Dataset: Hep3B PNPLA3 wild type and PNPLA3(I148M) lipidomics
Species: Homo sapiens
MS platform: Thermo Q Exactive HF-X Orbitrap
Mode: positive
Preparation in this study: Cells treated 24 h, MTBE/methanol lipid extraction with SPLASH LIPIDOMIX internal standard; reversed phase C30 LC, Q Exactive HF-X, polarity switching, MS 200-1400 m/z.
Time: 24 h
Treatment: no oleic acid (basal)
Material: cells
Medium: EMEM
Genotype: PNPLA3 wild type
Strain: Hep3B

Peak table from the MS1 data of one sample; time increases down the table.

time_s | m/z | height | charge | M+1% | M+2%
1319 | 1295.2339 | 5.7e6 | 1 | 104 | 42
1319 | 1321.2493 | 4.5e6 | 1 | 93 | 50
1319 | 551.5031 | 3.1e6 | 1 | 29 | -
1319 | 702.6504 | 2.2e6 | 1 | 42 | -
1319 | 1934.8389 | 1.8e6 | 1 | 75 | -
1319 | 943.2871 | 1.3e6 | - | - | -
1319 | 926.5760 | 1.3e6 | - | - | -
1319 | 656.6338 | 1.2e6 | - | - | -
1319 | 1278.2083 | 1.1e6 | 1 | 124 | 53
1319 | 935.9715 | 1.1e6 | - | - | -
1319 | 760.6939 | 1.1e6 | - | - | -
1319 | 1574.4845 | 9.9e5 | 1 | 95 | -
1319 | 1335.2633 | 9.8e5 | 1 | 110 | -
1319 | 1599.4957 | 9.1e5 | 1 | 135 | 90
1319 | 944.3078 | 8.9e5 | - | - | -
1319 | 1300.1888 | 8.8e5 | 1 | 119 | -
1319 | 927.5658 | 8.3e5 | - | - | -
1319 | 637.6239 | 7.8e5 | - | - | -
1319 | 689.6411 | 7.5e5 | - | - | -
1319 | 942.8424 | 6.7e5 | - | - | -
1319 | 708.6089 | 6.3e5 | - | - | -
1320 | 955.8084 | 3.7e6 | 1 | 67 | 39
1320 | 746.6583 | 3.3e6 | - | - | -
1320 | 935.7720 | 1.4e6 | - | - | -
1320 | 1348.2684 | 1.4e6 | 1 | 48 | -
1320 | 1411.2967 | 1.3e6 | 1 | 100 | 70
1320 | 633.5810 | 1.3e6 | 1 | 50 | -
1320 | 1959.8489 | 9.3e5 | 1 | 102 | 66
1320 | 1063.9478 | 6.3e5 | - | - | -
1320 | 233.7154 | 5.9e5 | - | - | -
1320 | 231.0931 | 5.4e5 | - | - | -
1321 | 1011.9134 | 4.1e6 | - | - | -
1321 | 1851.7262 | 1.7e6 | 1 | 111 | 83
1321 | 777.6517 | 1.4e6 | 1 | 58 | -
1321 | 1689.5431 | 1.1e6 | 1 | 90 | 63
1321 | 1438.3146 | 8.0e5 | - | - | -
1321 | 204.0979 | 6.1e5 | - | - | -
1322 | 990.9052 | 6.8e6 | 1 | 62 | 24
1322 | 985.8934 | 6.1e6 | - | - | -
1322 | 383.3305 | 1.2e6 | - | - | -
1322 | 743.6771 | 9.1e5 | - | - | -
1322 | 605.5499 | 8.5e5 | - | - | -
1322 | 1716.5594 | 6.6e5 | - | - | -
1323 | 732.5501 | 7.1e5 | - | - | -
1323 | 851.7886 | 6.9e5 | - | - | -
1323 | 1079.9438 | 6.0e5 | - | - | -
1323 | 1050.9532 | 5.9e5 | - | - | -
1324 | 798.7118 | 5.8e6 | 1 | 69 | 22
1324 | 214.3905 | 7.7e5 | - | - | -
1324 | 575.5035 | 6.3e5 | - | - | -
1324 | 607.5658 | 2.8e6 | 1 | 41 | -
1324 | 579.5348 | 1.8e6 | 1 | 35 | -
1324 | 639.5819 | 9.1e5 | - | - | -
1324 | 565.5664 | 8.1e5 | - | - | -
1324 | 761.6966 | 5.9e5 | - | - | -
1324 | 1283.2335 | 5.9e5 | 1 | 110 | -
1324 | 734.6800 | 5.7e5 | - | - | -
1325 | 964.8896 | 6.0e6 | 1 | 58 | 29
1325 | 635.5970 | 4.4e6 | 1 | 57 | -
1325 | 929.7924 | 2.8e6 | 1 | 68 | 28
1325 | 1825.7105 | 1.6e6 | 1 | 117 | 103
1325 | 1799.6948 | 1.1e6 | 1 | 141 | 70
1325 | 549.4871 | 1.1e6 | 1 | 36 | -
1325 | 909.7607 | 7.1e5 | - | - | -
1326 | 759.6725 | 2.4e6 | - | - | -
1326 | 900.9060 | 9.7e5 | 1 | 67 | -
1326 | 916.9275 | 8.8e5 | - | - | -
1326 | 352.2456 | 7.7e5 | - | - | -
1326 | 408.3682 | 6.4e5 | - | - | -
1327 | 1295.2342 | 2.7e6 | 1 | 105 | 47
1327 | 668.6167 | 2.0e6 | - | - | -
1327 | 663.6311 | 1.4e6 | 1 | 53 | -
1327 | 523.4725 | 7.2e5 | - | - | -
1327 | 512.3008 | 7.1e5 | - | - | -
1327 | 681.5945 | 6.1e5 | - | - | -
1327 | 1547.4664 | 5.7e5 | 1 | 106 | -
1328 | 656.6334 | 7.1e5 | - | - | -
1329 | 979.8656 | 2.5e6 | 1 | 75 | 27
1329 | 1030.9369 | 1.3e6 | 1 | 74 | 46
1329 | 995.8403 | 7.3e5 | 1 | 72 | -
1330 | 1026.9415 | 6.4e5 | - | - | -
1331 | 953.8507 | 1.9e6 | 1 | 89 | 23
1331 | 1004.9215 | 1.5e6 | 1 | 58 | 21
1331 | 969.8945 | 7.1e5 | - | - | -
1331 | 675.6270 | 6.7e5 | 1 | 60 | -
1331 | 969.8263 | 5.2e5 | 1 | 66 | -
1332 | 1090.9735 | 7.5e5 | 1 | 89 | -
1333 | 1064.9577 | 1.9e6 | - | - | -
1334 | 942.8851 | 7.2e5 | 1 | 92 | -
1335 | 1380.2488 | 2.9e6 | 1 | 112 | 55
1335 | 1349.2816 | 2.8e6 | 1 | 104 | 57
1335 | 1047.9830 | 2.4e6 | 1 | 77 | -
1335 | 951.9074 | 1.8e6 | - | - | -
1335 | 723.6779 | 1.4e6 | 1 | 45 | -
1335 | 752.6912 | 1.2e6 | 1 | 56 | -
1335 | 282.2790 | 1.1e6 | 1 | 19 | -
1335 | 243.2110 | 9.1e5 | - | - | -
1335 | 259.2419 | 8.3e5 | - | - | -
1335 | 1358.2721 | 8.3e5 | 1 | 112 | 66
1335 | 257.2264 | 8.1e5 | - | - | -
1335 | 679.6348 | 8.0e5 | 1 | 60 | -
1336 | 1401.3129 | 1.5e6 | 1 | 119 | 70
1336 | 619.6022 | 1.3e6 | 1 | 47 | -
1337 | 892.8689 | 5.5e6 | 1 | 67 | 20
1337 | 722.6811 | 1.3e6 | - | - | -
1338 | 748.6964 | 3.1e6 | 1 | 61 | 22
1338 | 1019.8955 | 2.6e6 | 1 | 71 | 23
1338 | 1036.9263 | 1.7e6 | 1 | 64 | -
1338 | 1065.9609 | 1.6e6 | 1 | 42 | 15
1338 | 1070.9687 | 1.2e6 | 1 | 73 | 32
1338 | 927.8341 | 1.1e6 | 1 | 67 | -
1338 | 1035.8723 | 7.6e5 | 1 | 52 | -
1339 | 214.3865 | 6.0e5 | - | - | -
1340 | 1044.9524 | 5.1e6 | 1 | 69 | 29
1340 | 866.8528 | 3.4e6 | 1 | 68 | 16
1340 | 1009.8553 | 2.2e6 | 1 | 71 | 33
1340 | 593.5869 | 1.6e6 | 1 | 44 | -
1340 | 577.5183 | 1.4e6 | - | - | -
1340 | 715.6605 | 1.3e6 | 1 | 57 | -
1340 | 1030.9726 | 1.0e6 | 1 | 59 | -
1341 | 1038.9406 | 4.0e6 | 1 | 64 | -
1341 | 1641.5444 | 9.9e5 | - | - | -
1342 | 1427.3281 | 2.0e6 | 1 | 113 | 57
1342 | 779.6675 | 6.1e5 | - | - | -
1342 | 481.4434 | 5.4e5 | - | - | -
1343 | 1306.2384 | 6.2e6 | 1 | 98 | 46
1343 | 287.2732 | 1.2e6 | - | - | -
1343 | 918.8841 | 9.6e5 | 1 | 90 | -
1343 | 571.4606 | 8.8e5 | - | - | -
1343 | 1363.2973 | 8.3e5 | 1 | 119 | 80
1343 | 203.1793 | 6.7e5 | - | - | -
1343 | 285.2423 | 6.6e5 | - | - | -
1343 | 727.6724 | 6.6e5 | 1 | 44 | -
1343 | 1352.2904 | 6.3e5 | - | - | -
1343 | 1328.2182 | 3.8e6 | 1 | 103 | 57
1343 | 1980.8385 | 1.8e6 | 1 | 166 | -
1343 | 1615.5258 | 1.6e6 | 1 | 115 | 78
1343 | 243.2107 | 1.5e6 | 1 | 22 | -
1343 | 257.2261 | 1.5e6 | - | - | -
1343 | 313.1431 | 1.4e6 | - | - | -
1343 | 259.2419 | 1.1e6 | - | - | -
1343 | 215.1794 | 9.6e5 | - | - | -
1343 | 747.6606 | 9.5e5 | - | - | -
1343 | 229.1948 | 8.9e5 | - | - | -
1343 | 801.7294 | 8.8e5 | - | - | -
1343 | 219.6496 | 8.5e5 | - | - | -
1343 | 1005.8568 | 8.4e5 | 1 | 78 | -
1343 | 1021.9650 | 8.2e5 | 1 | 82 | -
1343 | 233.2261 | 7.9e5 | - | - | -
1343 | 1379.2914 | 7.0e5 | 1 | 100 | -
1343 | 247.2418 | 6.9e5 | - | - | -
1343 | 219.7611 | 6.5e5 | - | - | -
1343 | 219.5381 | 5.7e5 | - | - | -
1343 | 371.3152 | 5.7e5 | - | - | -
1343 | 737.6959 | 5.7e5 | - | - | -
1343 | 219.2104 | 5.6e5 | - | - | -
1343 | 201.1636 | 5.5e5 | - | - | -
1344 | 1642.5456 | 1.1e6 | 1 | 68 | -
1344 | 273.1846 | 9.9e5 | - | - | -
1344 | 273.2574 | 7.9e5 | - | - | -
1344 | 716.6303 | 5.2e5 | - | - | -
1346 | 1012.9256 | 3.2e6 | 1 | 73 | -
1346 | 689.6436 | 3.0e6 | 1 | 49 | -
1346 | 383.3667 | 1.1e6 | - | - | -
1346 | 954.2400 | 1.1e6 | - | - | -
1346 | 971.7001 | 9.8e5 | - | - | -
1346 | 955.2275 | 7.7e5 | - | - | -
1346 | 603.5340 | 7.0e5 | 1 | 44 | -
1346 | 972.7165 | 6.9e5 | - | - | -
1346 | 504.0407 | 6.8e5 | - | - | -
1346 | 944.9009 | 6.1e5 | - | - | -
1346 | 986.8852 | 5.8e5 | - | - | -
1347 | 577.5185 | 3.7e6 | 1 | 39 | -
1347 | 760.5835 | 9.9e5 | - | - | -
1347 | 214.3904 | 8.1e5 | - | - | -
1347 | 1933.8045 | 6.5e5 | 1 | 137 | -
1347 | 615.4871 | 6.3e5 | - | - | -
1347 | 399.2506 | 6.2e5 | - | - | -
1348 | 1907.7870 | 2.2e6 | 1 | 130 | 94
1348 | 983.8316 | 2.1e6 | - | - | -
1348 | 240.7230 | 5.2e5 | - | - | -
1350 | 663.6280 | 5.1e6 | 1 | 48 | -
1350 | 1028.9624 | 1.9e6 | 1 | 94 | -
1350 | 1881.7736 | 1.6e6 | 1 | 137 | 106
1350 | 800.7261 | 1.4e6 | 1 | 80 | 25
1350 | 906.8847 | 9.3e5 | 1 | 62 | -
1351 | 992.9210 | 6.3e6 | 1 | 68 | 27
1351 | 957.8245 | 3.5e6 | 1 | 61 | 27
1351 | 551.5032 | 2.8e6 | 1 | 42 | -
1351 | 1855.7563 | 1.2e6 | 1 | 148 | 95
1351 | 1629.5415 | 8.4e5 | - | - | -
1351 | 928.5717 | 7.6e5 | - | - | -
1351 | 945.3316 | 7.5e5 | - | - | -
1352 | 826.7417 | 6.9e5 | 1 | 72 | -
1352 | 691.6544 | 5.6e5 | 1 | 49 | -
1354 | 996.9321 | 9.3e5 | 1 | 96 | -
1355 | 946.9156 | 7.6e5 | - | - | -
1355 | 1283.0679 | 5.4e5 | 1 | 112 | 56
1357 | 998.8896 | 6.1e5 | 1 | 80 | -
1358 | 1007.8994 | 5.3e5 | 1 | 80 | 29
